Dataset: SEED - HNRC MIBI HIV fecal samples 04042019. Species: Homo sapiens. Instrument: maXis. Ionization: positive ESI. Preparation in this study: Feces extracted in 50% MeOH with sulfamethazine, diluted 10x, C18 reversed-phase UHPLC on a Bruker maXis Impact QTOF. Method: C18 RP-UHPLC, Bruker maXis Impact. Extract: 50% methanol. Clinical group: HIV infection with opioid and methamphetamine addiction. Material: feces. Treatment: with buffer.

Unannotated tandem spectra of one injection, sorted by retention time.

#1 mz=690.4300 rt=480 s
89.0616 = 3; 133.0872 = 3; 137.1371 = 2; 319.2219 = 1; 690.4287 = 100

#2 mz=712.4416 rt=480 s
177.1148 = 6; 436.3493 = 10; 437.3444 = 5; 668.4165 = 5; 668.9273 = 9; 710.4219 = 6; 710.5773 = 5; 712.4412 = 100

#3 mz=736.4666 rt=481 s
162.0243 = 16; 165.0948 = 45; 166.0974 = 5; 179.0525 = 67; 180.0566 = 5; 233.0629 = 18; 291.0700 = 3; 308.0966 = 100; 309.0963 = 14; 310.0984 = 4; 682.4182 = 5; 733.4478 = 3; 734.4628 = 14; 734.9588 = 11

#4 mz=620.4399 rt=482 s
201.1696 = 7; 331.9626 = 11; 339.2748 = 8; 351.9676 = 8; 393.9788 = 20; 413.9850 = 15; 414.3076 = 15; 415.9778 = 10; 455.9940 = 17; 476.0017 = 17; 477.9961 = 30; 540.0144 = 100; 541.0158 = 11; 558.0287 = 27

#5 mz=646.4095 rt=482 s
89.0622 = 2; 133.0888 = 2; 177.0605 = 1; 213.0948 = 2; 523.3107 = 1; 643.4041 = 1; 643.4381 = 2; 644.4486 = 2; 646.4077 = 100

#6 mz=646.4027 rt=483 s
128.9547 = 2; 277.2203 = 2; 643.9978 = 2; 646.4009 = 100

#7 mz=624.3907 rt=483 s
393.9751 = 2; 455.9919 = 2; 475.9980 = 2; 477.9931 = 5; 540.0096 = 12; 558.0200 = 4; 622.0333 = 100; 624.3893 = 8

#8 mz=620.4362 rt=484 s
331.9568 = 13; 351.9658 = 10; 393.9755 = 15; 413.9809 = 11; 414.3041 = 7; 415.9752 = 14; 455.9925 = 17; 457.9874 = 6; 476.0007 = 23; 477.9939 = 36; 478.9948 = 7; 540.0106 = 100; 541.0093 = 7; 558.0208 = 33

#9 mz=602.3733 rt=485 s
159.1155 = 1; 173.1356 = 2; 213.0925 = 1; 233.1929 = 2; 485.3569 = 3; 599.8488 = 1; 602.3710 = 100

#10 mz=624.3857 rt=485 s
393.9721 = 3; 415.9738 = 2; 455.9875 = 2; 475.9955 = 3; 477.9893 = 4; 540.0069 = 12; 558.0162 = 4; 622.0284 = 100; 624.3845 = 4

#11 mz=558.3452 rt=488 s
95.0878 = 6; 124.9399 = 4; 133.0873 = 5; 185.9912 = 5; 555.3452 = 5; 556.3411 = 5; 558.3443 = 100

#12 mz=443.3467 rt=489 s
107.0865 = 1; 165.0914 = 3; 443.3461 = 100

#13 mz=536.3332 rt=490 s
120.9673 = 34; 164.0089 = 38; 199.0922 = 13; 283.1931 = 8; 311.2156 = 10; 536.3318 = 100

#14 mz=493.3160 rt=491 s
165.0921 = 5; 493.3123 = 100

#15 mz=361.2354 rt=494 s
120.0819 = 5; 249.1127 = 6; 361.2357 = 100

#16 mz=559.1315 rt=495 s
223.0673 = 12; 225.0626 = 7; 227.0428 = 4; 281.0523 = 4; 287.0046 = 4; 299.0598 = 7; 301.0638 = 9; 301.2110 = 27; 302.2148 = 8; 356.0703 = 4; 357.0690 = 11; 557.3497 = 4; 557.4566 = 7; 559.1323 = 100

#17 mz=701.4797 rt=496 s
133.0875 = 1; 419.2237 = 1; 580.7425 = 1; 699.4451 = 1; 701.4801 = 100

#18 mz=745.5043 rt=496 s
184.0780 = 1; 309.2791 = 2; 373.2809 = 2; 627.3802 = 2; 743.4773 = 2; 745.5067 = 100

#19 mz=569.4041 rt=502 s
147.1171 = 4; 149.1309 = 3; 174.1354 = 3; 177.0541 = 3; 219.0683 = 4; 566.5625 = 7; 567.3940 = 4; 567.5629 = 3; 569.4025 = 100

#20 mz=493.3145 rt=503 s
306.1237 = 5; 362.1898 = 5; 491.3802 = 5; 493.3136 = 100

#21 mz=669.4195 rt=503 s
327.2310 = 5; 390.2443 = 3; 637.4396 = 7; 645.3642 = 3; 666.4263 = 3; 666.4802 = 3; 669.4163 = 100

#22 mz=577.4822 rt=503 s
83.0888 = 50; 95.0865 = 75; 97.1018 = 43; 120.9677 = 43; 121.1026 = 56; 126.0997 = 44; 133.0895 = 55; 139.1131 = 100; 147.1194 = 77; 279.2340 = 61; 391.3555 = 38; 403.3549 = 38; 559.4648 = 46; 577.4763 = 95

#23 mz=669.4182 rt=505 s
137.1342 = 4; 279.2311 = 5; 357.2886 = 7; 392.2547 = 3; 607.3644 = 3; 608.3605 = 4; 613.4227 = 3; 635.4301 = 7; 666.5185 = 5; 667.4131 = 7; 669.4210 = 100

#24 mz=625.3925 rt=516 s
393.9717 = 3; 413.9796 = 2; 455.9879 = 2; 475.9956 = 2; 477.9912 = 4; 540.0057 = 13; 541.0075 = 2; 558.0148 = 3; 622.0288 = 100; 623.0321 = 27; 625.3926 = 8

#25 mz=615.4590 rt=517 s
145.1027 = 5; 332.1966 = 6; 599.4725 = 6; 612.4542 = 5; 613.4427 = 44; 615.4584 = 100

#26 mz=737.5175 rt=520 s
89.0628 = 3; 133.0863 = 4; 251.1015 = 4; 621.3886 = 3; 625.3825 = 3; 641.4131 = 6; 642.4160 = 3; 718.5787 = 5; 720.5984 = 3; 734.4602 = 5; 734.9442 = 6; 735.4783 = 6; 735.5378 = 3; 737.5165 = 100

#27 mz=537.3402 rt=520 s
142.0287 = 13; 147.1201 = 4; 161.1332 = 6; 256.2627 = 3; 282.2773 = 6; 299.3082 = 3; 397.3834 = 6; 537.3394 = 100

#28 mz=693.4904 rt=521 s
109.1024 = 3; 255.2102 = 3; 357.2821 = 6; 635.4193 = 3; 655.4495 = 4; 659.4210 = 3; 676.5599 = 7; 677.5739 = 4; 690.4200 = 17; 690.4950 = 6; 690.9277 = 16; 691.4191 = 6; 691.5092 = 13; 693.4934 = 100

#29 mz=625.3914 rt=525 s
393.9718 = 3; 455.9883 = 3; 475.9938 = 3; 477.9900 = 5; 540.0067 = 13; 541.0102 = 3; 558.0176 = 4; 622.0284 = 100; 623.0310 = 25; 625.3922 = 8

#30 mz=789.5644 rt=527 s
87.0470 = 1; 146.0953 = 1; 184.0759 = 1; 233.1914 = 1; 357.2767 = 1; 358.2777 = 1; 397.2714 = 3; 398.2732 = 2; 415.2827 = 3; 416.2849 = 1; 713.4539 = 1; 748.4575 = 1; 787.5402 = 2; 789.5634 = 100

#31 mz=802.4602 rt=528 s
165.0936 = 2; 233.1896 = 2; 277.2166 = 3; 407.2029 = 2; 526.3300 = 1; 537.3413 = 2; 637.3657 = 1; 669.4229 = 2; 757.4681 = 3; 770.4712 = 2; 799.9852 = 3; 800.4889 = 2; 800.5573 = 2; 802.4602 = 100

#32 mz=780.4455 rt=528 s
233.1933 = 2; 277.2177 = 3; 278.2192 = 1; 357.2816 = 3; 637.3706 = 2; 669.4152 = 1; 713.4465 = 1; 748.4616 = 2; 757.4741 = 3; 758.4631 = 2; 777.5231 = 1; 777.9657 = 2; 778.4687 = 2; 780.4461 = 100

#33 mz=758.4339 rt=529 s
147.0837 = 1; 233.1914 = 3; 277.2177 = 4; 278.2224 = 1; 407.2026 = 1; 625.3937 = 1; 669.4233 = 1; 670.4225 = 1; 713.4451 = 2; 726.4421 = 1; 726.9567 = 2; 755.9560 = 3; 756.4525 = 1; 758.4332 = 100

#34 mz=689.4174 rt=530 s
97.1030 = 3; 133.0948 = 4; 277.2163 = 4; 281.2472 = 3; 339.2662 = 3; 357.2800 = 8; 407.2036 = 3; 668.5630 = 8; 669.5682 = 6; 686.4366 = 6; 686.9492 = 6; 687.4372 = 4; 687.4803 = 5; 689.4163 = 100

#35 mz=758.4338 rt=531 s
121.0668 = 1; 133.0854 = 2; 147.0817 = 1; 165.0924 = 1; 233.1931 = 2; 277.2208 = 1; 407.2032 = 1; 669.4131 = 1; 713.4517 = 3; 714.4166 = 1; 726.4453 = 2; 726.9534 = 2; 756.4600 = 2; 758.4331 = 100

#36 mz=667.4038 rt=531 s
277.2170 = 1; 312.2866 = 2; 355.2673 = 1; 522.4845 = 2; 523.4846 = 2; 524.5045 = 11; 525.5076 = 5; 551.4288 = 2; 664.4401 = 3; 664.5106 = 2; 664.9310 = 2; 665.4401 = 2; 665.4979 = 3; 667.4013 = 100

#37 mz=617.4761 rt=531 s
331.9580 = 6; 337.2361 = 27; 338.2382 = 5; 339.2530 = 9; 393.9694 = 14; 413.9788 = 7; 415.9762 = 11; 455.9854 = 10; 475.9940 = 10; 477.9925 = 20; 540.0067 = 55; 558.0162 = 20; 615.4594 = 37; 617.4753 = 100

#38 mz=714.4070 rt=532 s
165.0935 = 1; 233.1904 = 3; 277.2186 = 2; 414.2988 = 1; 581.3705 = 1; 625.3951 = 1; 669.4178 = 2; 682.4305 = 2; 682.9257 = 1; 694.5773 = 3; 695.5820 = 1; 711.9302 = 1; 712.4312 = 1; 714.4073 = 100

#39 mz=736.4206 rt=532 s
121.0653 = 1; 147.0816 = 1; 233.1908 = 4; 277.2182 = 2; 581.3622 = 1; 669.4225 = 2; 670.4142 = 1; 704.4383 = 2; 704.9298 = 1; 713.4418 = 2; 714.4595 = 1; 733.4836 = 2; 734.4415 = 1; 736.4200 = 100

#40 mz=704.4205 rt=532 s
109.1035 = 4; 165.0909 = 3; 184.0742 = 2; 233.1924 = 5; 277.2205 = 4; 306.2875 = 3; 363.1771 = 3; 407.2015 = 4; 451.2326 = 3; 643.4280 = 3; 701.3917 = 3; 702.4487 = 2; 702.5623 = 3; 704.4214 = 100

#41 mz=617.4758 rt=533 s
331.9545 = 6; 335.2166 = 5; 337.2351 = 26; 339.2539 = 8; 393.9716 = 11; 413.9795 = 7; 415.9684 = 8; 455.9888 = 11; 475.9957 = 10; 477.9902 = 21; 540.0071 = 53; 558.0189 = 21; 615.4569 = 32; 617.4748 = 100

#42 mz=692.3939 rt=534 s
121.0654 = 2; 147.0829 = 1; 233.1908 = 3; 277.2166 = 2; 355.2630 = 2; 537.3415 = 1; 581.3624 = 1; 625.3926 = 3; 651.4090 = 1; 660.4136 = 1; 660.9122 = 1; 669.4167 = 4; 670.4238 = 1; 692.3937 = 100

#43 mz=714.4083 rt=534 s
165.0942 = 1; 233.1917 = 3; 277.2168 = 2; 581.3644 = 1; 625.3954 = 1; 669.4245 = 2; 670.4233 = 1; 682.4168 = 2; 682.9244 = 1; 694.5748 = 7; 695.5782 = 4; 696.5829 = 2; 712.4255 = 1; 714.4073 = 100

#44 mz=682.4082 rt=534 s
89.0607 = 2; 121.0658 = 2; 147.0799 = 2; 233.1968 = 7; 408.2066 = 2; 621.4376 = 2; 626.3986 = 2; 643.4344 = 3; 644.4348 = 3; 645.4380 = 2; 668.5587 = 6; 669.4206 = 6; 670.4106 = 2; 682.4088 = 100

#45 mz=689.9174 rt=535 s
121.0666 = 27; 233.1919 = 70; 277.2181 = 56; 355.2654 = 100; 356.2703 = 30; 407.2045 = 30; 537.3381 = 27; 581.3611 = 43; 625.3926 = 52; 651.4125 = 27; 660.4095 = 46; 660.9061 = 32; 669.4180 = 92; 670.4268 = 29

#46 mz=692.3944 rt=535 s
133.0886 = 1; 233.1918 = 3; 277.2172 = 2; 355.2652 = 4; 356.2688 = 1; 537.3372 = 1; 581.3635 = 1; 625.3937 = 3; 660.4056 = 2; 660.9125 = 2; 669.4169 = 2; 678.5853 = 2; 689.4905 = 1; 692.3940 = 100

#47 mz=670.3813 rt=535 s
233.1906 = 3; 277.2159 = 1; 493.3145 = 1; 581.3655 = 2; 625.3922 = 2; 626.3882 = 1; 638.4039 = 1; 638.9016 = 2; 652.5663 = 2; 653.5662 = 1; 667.5108 = 1; 667.9004 = 1; 668.3995 = 1; 670.3817 = 100

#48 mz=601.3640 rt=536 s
121.0689 = 1; 133.0883 = 1; 133.1025 = 1; 163.0398 = 1; 233.1913 = 2; 247.1282 = 1; 277.2191 = 1; 316.2006 = 1; 318.2173 = 3; 319.2181 = 3; 407.2064 = 1; 598.4501 = 17; 599.4572 = 9; 601.3634 = 100

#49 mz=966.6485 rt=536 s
254.2095 = 2; 255.2177 = 1; 670.8846 = 1; 945.6678 = 1; 962.6206 = 2; 963.6327 = 2; 964.6498 = 1; 966.6478 = 100

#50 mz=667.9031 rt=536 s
233.1907 = 100; 234.1934 = 33; 240.2740 = 32; 277.2200 = 75; 493.3169 = 51; 524.5052 = 87; 525.5074 = 40; 537.3420 = 49; 581.3687 = 40; 625.3963 = 86; 638.3973 = 47; 638.9001 = 65; 652.5646 = 72; 665.4926 = 43

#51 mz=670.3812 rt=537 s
121.0660 = 1; 233.1921 = 2; 277.2181 = 1; 493.3263 = 1; 537.3397 = 2; 581.3671 = 2; 582.3724 = 1; 625.3915 = 3; 638.4005 = 2; 638.8987 = 2; 651.4088 = 1; 652.5671 = 2; 653.5678 = 1; 670.3817 = 100

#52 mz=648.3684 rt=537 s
121.0684 = 1; 233.1925 = 3; 234.1946 = 1; 277.2171 = 2; 493.3175 = 1; 537.3408 = 1; 581.3691 = 2; 582.3652 = 1; 607.3775 = 1; 616.3820 = 2; 617.3901 = 1; 625.3907 = 3; 626.4003 = 1; 648.3674 = 100

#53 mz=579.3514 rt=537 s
97.1013 = 2; 109.1034 = 3; 135.1173 = 2; 147.1188 = 2; 162.1356 = 2; 163.1493 = 2; 175.1524 = 2; 233.1924 = 2; 277.2181 = 2; 279.2339 = 2; 558.4642 = 3; 559.4732 = 3; 576.3839 = 2; 579.3511 = 100

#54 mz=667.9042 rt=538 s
121.0654 = 34; 147.0817 = 33; 233.1907 = 56; 240.2715 = 32; 277.2193 = 68; 524.5052 = 92; 525.5078 = 77; 537.3399 = 75; 581.3643 = 34; 625.3871 = 60; 626.3940 = 34; 638.3943 = 70; 652.5670 = 100; 665.4913 = 52

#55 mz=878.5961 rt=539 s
254.2135 = 1; 858.6215 = 1; 875.5793 = 1; 878.5962 = 100

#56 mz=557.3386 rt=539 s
119.0879 = 2; 123.1190 = 3; 133.1061 = 3; 149.0983 = 3; 149.1336 = 2; 161.1344 = 2; 189.1640 = 2; 233.1917 = 3; 236.2342 = 3; 277.2144 = 2; 279.2317 = 3; 305.2490 = 2; 541.4572 = 3; 557.3376 = 100

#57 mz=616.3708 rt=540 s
233.1915 = 7; 335.2205 = 7; 337.2373 = 49; 338.2374 = 10; 339.2511 = 27; 393.9820 = 5; 413.9820 = 6; 475.9987 = 6; 477.9894 = 10; 540.0076 = 20; 558.0167 = 7; 581.3741 = 5; 613.4494 = 8; 616.3702 = 100

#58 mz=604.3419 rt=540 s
147.0825 = 1; 233.1895 = 3; 277.2189 = 2; 449.2851 = 2; 450.2953 = 1; 493.3137 = 3; 494.3229 = 1; 537.3411 = 2; 538.3446 = 1; 564.3630 = 1; 581.3661 = 3; 601.3615 = 1; 601.8664 = 1; 604.3419 = 100

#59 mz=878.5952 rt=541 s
254.2155 = 1; 255.2164 = 1; 298.2356 = 1; 857.6133 = 1; 874.5712 = 1; 875.5806 = 1; 878.5956 = 100

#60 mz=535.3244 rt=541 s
121.0659 = 4; 147.1191 = 3; 177.0601 = 6; 184.8925 = 4; 282.2785 = 9; 361.1985 = 4; 397.3837 = 4; 495.3001 = 62; 496.2999 = 17; 497.3091 = 4; 507.2925 = 3; 533.4955 = 5; 535.3243 = 100

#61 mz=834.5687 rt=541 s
254.2141 = 1; 834.5702 = 100

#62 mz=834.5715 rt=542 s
254.2125 = 1; 255.2185 = 1; 831.5536 = 1; 834.5688 = 100

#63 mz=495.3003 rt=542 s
107.0843 = 2; 492.3557 = 4; 493.3141 = 87; 495.2994 = 100

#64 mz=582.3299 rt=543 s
233.1900 = 3; 277.2153 = 1; 449.2897 = 3; 469.2464 = 1; 475.3018 = 1; 493.3140 = 3; 519.3314 = 1; 537.3392 = 4; 538.3456 = 1; 550.3475 = 1; 561.4766 = 1; 563.3582 = 1; 579.3447 = 1; 582.3290 = 100

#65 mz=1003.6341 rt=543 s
262.8864 = 1; 790.5530 = 1; 999.6810 = 1; 1001.5887 = 1; 1003.6325 = 100

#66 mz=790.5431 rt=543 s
254.2123 = 1; 790.5436 = 100

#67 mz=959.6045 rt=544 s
955.6183 = 1; 956.6843 = 1; 957.6601 = 1; 959.6056 = 100

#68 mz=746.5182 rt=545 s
493.3162 = 1; 746.5179 = 100

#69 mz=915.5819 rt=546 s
911.6201 = 1; 912.6354 = 1; 913.6423 = 1; 915.5792 = 100

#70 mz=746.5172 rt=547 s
493.3142 = 1; 746.5176 = 100

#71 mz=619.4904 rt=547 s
337.2332 = 14; 339.2515 = 66; 340.2560 = 18; 393.9717 = 15; 413.9776 = 9; 415.9735 = 14; 455.9896 = 18; 475.9926 = 16; 477.9903 = 37; 540.0061 = 100; 541.0107 = 9; 558.0179 = 22; 617.4758 = 85; 619.4905 = 90

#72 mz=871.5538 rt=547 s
869.5859 = 1; 871.5538 = 100

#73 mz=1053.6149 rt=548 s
233.1928 = 1; 449.2923 = 1; 625.3950 = 1; 989.6818 = 1; 990.6594 = 1; 1049.6641 = 1; 1050.6680 = 1; 1053.6149 = 100

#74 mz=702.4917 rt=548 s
449.2886 = 1; 663.4575 = 1; 702.4915 = 100

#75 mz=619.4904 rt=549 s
331.9554 = 8; 337.2365 = 11; 339.2509 = 68; 340.2540 = 13; 393.9733 = 19; 413.9779 = 12; 415.9736 = 14; 455.9891 = 14; 475.9966 = 18; 477.9917 = 32; 540.0062 = 100; 558.0168 = 27; 617.4760 = 53; 619.4902 = 98

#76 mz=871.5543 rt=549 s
121.1024 = 1; 175.0972 = 1; 268.2773 = 2; 277.2163 = 1; 279.2348 = 1; 403.3532 = 1; 493.3151 = 1; 871.5540 = 100

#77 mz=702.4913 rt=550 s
109.1040 = 1; 449.2860 = 1; 663.4559 = 1; 702.4918 = 100

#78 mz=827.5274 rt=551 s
191.1048 = 1; 268.2736 = 1; 277.2189 = 1; 306.2789 = 1; 825.5817 = 1; 827.5281 = 100

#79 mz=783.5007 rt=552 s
279.2305 = 1; 309.3107 = 1; 454.3013 = 1; 464.2826 = 1; 620.5006 = 1; 763.5851 = 1; 780.5123 = 3; 781.5233 = 3; 783.5014 = 100

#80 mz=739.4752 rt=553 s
164.9236 = 1; 597.4484 = 1; 619.4370 = 1; 621.4492 = 1; 623.4007 = 1; 643.4373 = 1; 736.5306 = 1; 737.5355 = 1; 739.4747 = 100

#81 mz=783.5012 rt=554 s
133.0848 = 2; 279.2317 = 4; 339.2487 = 2; 454.2923 = 2; 464.2802 = 2; 524.5003 = 2; 619.4881 = 3; 713.4403 = 2; 765.5778 = 2; 780.5096 = 7; 780.5970 = 2; 781.5217 = 6; 781.5949 = 5; 783.5001 = 100

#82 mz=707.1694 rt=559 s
223.0638 = 3; 299.0654 = 4; 301.0611 = 4; 309.2594 = 5; 337.2462 = 4; 355.0719 = 8; 355.2634 = 7; 356.0728 = 6; 357.0732 = 10; 359.0271 = 4; 361.0302 = 5; 431.0818 = 4; 705.4956 = 4; 707.1682 = 100

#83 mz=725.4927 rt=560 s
217.1995 = 1; 412.2766 = 1; 415.3111 = 1; 663.4601 = 1; 664.4536 = 1; 668.5588 = 2; 722.4807 = 1; 722.5375 = 2; 723.3306 = 1; 723.4972 = 2; 725.4954 = 100

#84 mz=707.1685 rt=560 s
121.1024 = 4; 164.9217 = 3; 225.0662 = 3; 255.2138 = 4; 281.0543 = 3; 339.2659 = 5; 343.0111 = 3; 357.0691 = 10; 361.0319 = 3; 414.2989 = 7; 431.0820 = 3; 705.4559 = 6; 705.5286 = 9; 707.1689 = 100

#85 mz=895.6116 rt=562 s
227.2029 = 2; 228.2077 = 1; 537.3503 = 1; 623.4286 = 1; 857.5339 = 1; 891.6547 = 1; 892.5652 = 1; 892.6615 = 1; 893.5742 = 2; 893.6813 = 2; 895.6121 = 100

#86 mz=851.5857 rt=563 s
227.2009 = 2; 228.2034 = 1; 849.5557 = 1; 851.5842 = 100

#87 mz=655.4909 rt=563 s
265.2548 = 4; 319.1868 = 5; 357.2797 = 13; 358.2843 = 7; 373.1909 = 3; 376.2596 = 56; 377.2634 = 11; 391.2000 = 6; 619.4350 = 5; 621.4496 = 7; 623.4039 = 8; 623.4595 = 4; 653.4804 = 14; 655.4905 = 100

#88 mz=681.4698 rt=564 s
326.3043 = 4; 361.2349 = 2; 537.5063 = 5; 538.5162 = 31; 539.5195 = 10; 623.4012 = 8; 624.4125 = 3; 642.4614 = 2; 643.4182 = 2; 645.4452 = 4; 678.5356 = 8; 679.4861 = 4; 679.5471 = 45; 681.4699 = 100

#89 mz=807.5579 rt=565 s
227.2004 = 2; 228.2052 = 1; 804.5781 = 1; 805.5345 = 1; 805.5973 = 1; 807.5585 = 100

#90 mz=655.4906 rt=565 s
294.2054 = 4; 319.1875 = 7; 343.2238 = 6; 357.2772 = 16; 358.2794 = 5; 376.2592 = 48; 377.2614 = 14; 391.1989 = 8; 517.5041 = 7; 619.4306 = 5; 621.4455 = 9; 623.4011 = 7; 653.4742 = 18; 655.4910 = 100

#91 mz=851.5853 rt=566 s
227.2006 = 1; 228.2052 = 2; 277.2173 = 1; 553.4266 = 1; 848.5353 = 1; 848.6362 = 1; 849.5469 = 2; 849.6356 = 2; 849.7015 = 1; 851.5842 = 100
